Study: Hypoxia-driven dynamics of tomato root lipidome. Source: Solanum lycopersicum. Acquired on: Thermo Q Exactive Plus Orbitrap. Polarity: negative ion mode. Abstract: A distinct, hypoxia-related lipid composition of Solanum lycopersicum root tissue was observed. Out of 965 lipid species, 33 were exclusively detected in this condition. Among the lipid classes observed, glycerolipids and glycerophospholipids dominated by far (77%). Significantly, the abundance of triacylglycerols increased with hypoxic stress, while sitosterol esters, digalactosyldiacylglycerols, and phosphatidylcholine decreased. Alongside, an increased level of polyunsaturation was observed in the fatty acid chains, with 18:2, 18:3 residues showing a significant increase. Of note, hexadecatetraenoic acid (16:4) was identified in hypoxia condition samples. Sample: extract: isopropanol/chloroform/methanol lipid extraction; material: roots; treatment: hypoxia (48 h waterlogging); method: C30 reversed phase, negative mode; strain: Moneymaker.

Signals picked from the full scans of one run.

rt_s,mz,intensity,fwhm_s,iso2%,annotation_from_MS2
65,317.161,1.6e6,11,-,
67,439.197,1.0e7,10,4,
67,175.024,8.3e6,10,-,
67,507.185,7.7e6,10,5,
67,165.978,3.4e6,10,9,
67,709.327,3.2e6,6,-,
67,173.117,2.1e6,13,-,
67,181.973,1.8e6,8,-,
67,239.071,1.7e6,8,-,
67,253.145,1.4e6,14,-,C14H21O4-
67,287.150,1.1e6,14,-,
67,701.355,8.7e5,8,-,
67,199.076,8.2e5,10,-,
67,229.144,5.5e5,13,-,
68,553.175,3.9e6,8,9,
68,193.086,1.4e6,8,-,
68,227.129,9.4e5,14,-,C12H19O4-
70,223.134,1.9e7,8,1,C13H19O3-
70,407.169,4.1e6,8,3,
70,309.171,2.5e6,8,-,
70,687.376,2.0e6,6,-,
70,269.140,9.7e5,18,-,
70,241.144,9.0e5,16,-,
70,345.156,7.8e5,10,-,
70,393.192,7.3e5,8,-,
70,268.156,5.9e5,8,-,
70,319.176,5.8e5,8,-,
71,293.176,7.2e7,6,2,
71,267.160,1.5e7,13,1,
71,329.161,5.1e6,10,-,
71,659.348,3.3e6,5,11,
71,311.223,3.3e6,11,-,C18H31O4-
71,236.105,3.2e6,6,-,
71,587.359,2.7e6,5,-,
71,187.133,2.6e6,8,-,
71,339.181,2.5e6,6,-,
71,221.154,2.3e6,6,-,
71,309.207,2.2e6,16,-,C18H29O4-
71,251.165,1.6e6,10,-,
71,141.091,1.6e6,10,-,
71,220.146,1.4e6,8,-,
71,209.118,1.2e6,8,-,
71,223.170,1.2e6,10,-,
71,561.344,1.1e6,6,-,
71,116.919,1.1e6,8,-,
71,387.287,1.1e6,6,-,
71,681.298,1.1e6,10,-,C30H49O17-
71,438.099,7.5e5,10,-,
71,453.159,7.4e5,6,-,
71,393.102,6.4e5,6,-,
73,265.148,9.3e7,6,4,
73,118.903,1.6e7,8,32,
73,116.906,1.5e7,8,-,
73,239.129,8.4e6,10,-,
73,297.153,1.9e6,6,28,
73,134.893,1.2e6,13,-,
73,313.166,1.1e6,13,-,
73,331.176,7.9e5,10,-,
73,195.138,6.7e5,11,-,
73,122.897,6.4e5,8,-,
73,194.082,5.8e5,8,-,
76,179.107,4.3e7,19,1,
76,225.113,2.3e6,19,-,
76,359.223,6.2e5,14,-,C22H31O4-
78,301.166,1.1e6,21,-,C15H25O6-
78,174.955,1.1e6,135,-,
78,255.160,5.9e5,32,-,
81,145.922,9.0e5,19,-,
82,440.193,1.7e6,27,-,C21H30NO9-
82,394.187,1.1e6,27,-,C20H28NO7-
82,508.180,1.1e6,26,-,
82,509.164,8.1e5,29,-,
82,555.154,5.7e5,13,11,
87,100.932,4.0e6,19,-,
89,359.208,1.9e6,22,3,
89,237.149,8.4e5,21,-,
90,257.049,6.8e5,18,-,
92,302.046,6.6e5,18,-,
97,190.928,1.7e6,5,-,
97,173.925,9.1e5,14,-,
98,192.928,3.0e6,547,5,
98,189.920,2.1e6,162,-,
98,118.923,1.3e6,128,-,
98,235.926,8.9e5,13,-,
98,100.925,6.6e5,32,-,
100,133.922,8.4e5,27,-,
100,117.918,6.6e5,10,-,
103,100.932,5.7e6,16,-,
103,193.926,4.9e6,547,-,
103,194.924,1.2e6,537,-,
103,441.177,1.1e6,29,5,
105,142.928,1.0e6,316,-,
110,233.154,3.6e6,21,2,
110,117.918,7.4e5,24,-,
111,144.922,1.9e7,32,1,
111,293.179,1.1e7,9,4,
111,311.169,1.8e6,34,-,
113,100.932,6.3e6,22,-,
113,116.920,3.1e6,135,-,
113,145.923,2.2e6,313,16,
113,149.936,1.7e6,548,-,
113,113.925,1.3e6,35,-,
113,325.184,1.3e6,38,-,
113,114.933,7.1e5,43,-,
114,158.974,1.9e7,37,3,
114,156.980,1.1e6,37,-,
114,221.154,6.7e5,21,-,
116,144.922,1.8e7,171,1,
118,251.041,9.8e5,6,-,
118,279.072,7.2e5,6,-,
122,113.925,1.1e6,38,-,
132,117.918,6.0e5,13,-,
137,100.932,4.4e6,10,-,
137,564.331,1.9e6,29,-,LPC 18:2; C26H50NO7P [M+HCOO]-
140,100.925,5.5e5,88,-,
142,476.278,2.5e6,27,4,C23H44NO7P [M-H]-
142,133.922,7.8e5,45,-,
158,117.918,5.9e5,16,-,
170,339.200,8.2e5,38,6,
173,113.925,1.1e6,29,-,
177,117.918,5.8e5,11,-,
183,540.331,5.1e6,27,5,
188,173.925,1.1e6,112,-,
189,145.930,9.6e5,166,-,
189,117.918,6.2e5,18,-,
191,100.932,5.0e6,21,-,
192,452.279,5.6e6,26,4,
192,113.925,1.1e6,43,-,
192,117.935,8.8e5,150,-,
199,117.918,6.0e5,13,-,
200,573.390,3.1e6,29,6,
202,100.932,5.1e6,10,-,
208,293.176,6.8e5,86,-,C17H25O4-
210,485.338,5.7e6,25,4,
212,100.932,4.9e6,19,-,
212,295.228,1.6e6,22,-,
213,321.211,1.1e6,13,5,
218,219.175,3.5e7,18,1,
218,554.347,2.0e6,25,7,
218,265.181,1.3e6,18,2,C16H25O3-
230,113.925,1.0e6,8,-,
232,100.932,4.6e6,10,-,
232,466.294,1.6e6,28,-,LPE 17:0; C22H46NO7P [M-H]-
240,100.932,4.3e6,8,-,
243,113.925,9.6e5,16,-,
247,117.918,6.2e5,41,-,
255,100.932,4.5e6,6,-,
257,113.925,1.0e6,14,-,
258,159.978,8.1e5,25,-,
258,160.973,7.1e5,25,-,
260,112.984,1.8e7,172,-,
260,422.141,2.6e6,24,5,
260,377.143,1.9e6,22,-,
260,156.980,1.3e6,25,-,
260,277.217,6.4e5,22,-,
261,271.228,3.3e6,14,1,
263,100.932,4.9e6,14,-,
271,113.925,1.0e6,15,-,
276,100.932,4.4e6,6,-,
285,303.899,8.9e5,54,-,
285,117.918,6.1e5,15,-,
287,113.925,1.0e6,8,-,
295,117.918,6.0e5,13,-,
301,100.932,4.6e6,6,-,
302,117.918,6.8e5,12,-,
304,133.922,8.4e5,138,-,
310,100.932,5.1e6,9,-,
314,113.925,1.3e6,21,-,
317,112.984,1.7e7,70,-,
322,100.932,5.8e6,13,-,
330,113.925,1.3e6,11,-,
332,132.922,9.1e6,520,3,
332,258.901,3.5e6,250,-,
332,200.858,1.6e6,282,-,
332,134.893,1.5e6,22,-,
332,114.933,7.4e5,234,-,
332,100.925,5.5e5,31,-,
333,158.974,4.8e7,24,3,
333,115.919,3.0e7,477,6,
333,116.927,1.4e7,525,1,
333,379.158,7.8e6,11,2,
333,100.932,6.9e6,14,-,
333,159.975,5.6e6,24,1,
333,116.920,3.4e6,341,-,
333,156.980,2.4e6,22,13,
333,279.233,1.9e6,19,2,
333,133.922,1.1e6,26,-,
333,101.932,8.4e5,352,-,
333,325.239,7.5e5,19,-,C19H33O4-
333,339.233,6.2e5,24,-,
335,424.156,2.9e6,22,4,
341,118.925,8.9e5,39,-,
346,100.932,5.2e6,10,-,
349,133.922,9.0e5,23,-,
352,176.912,7.3e5,6,-,
371,113.925,1.1e6,20,-,
371,117.918,6.5e5,13,-,
377,100.932,4.9e6,16,-,
389,117.918,6.1e5,29,-,
390,303.899,9.0e5,57,-,
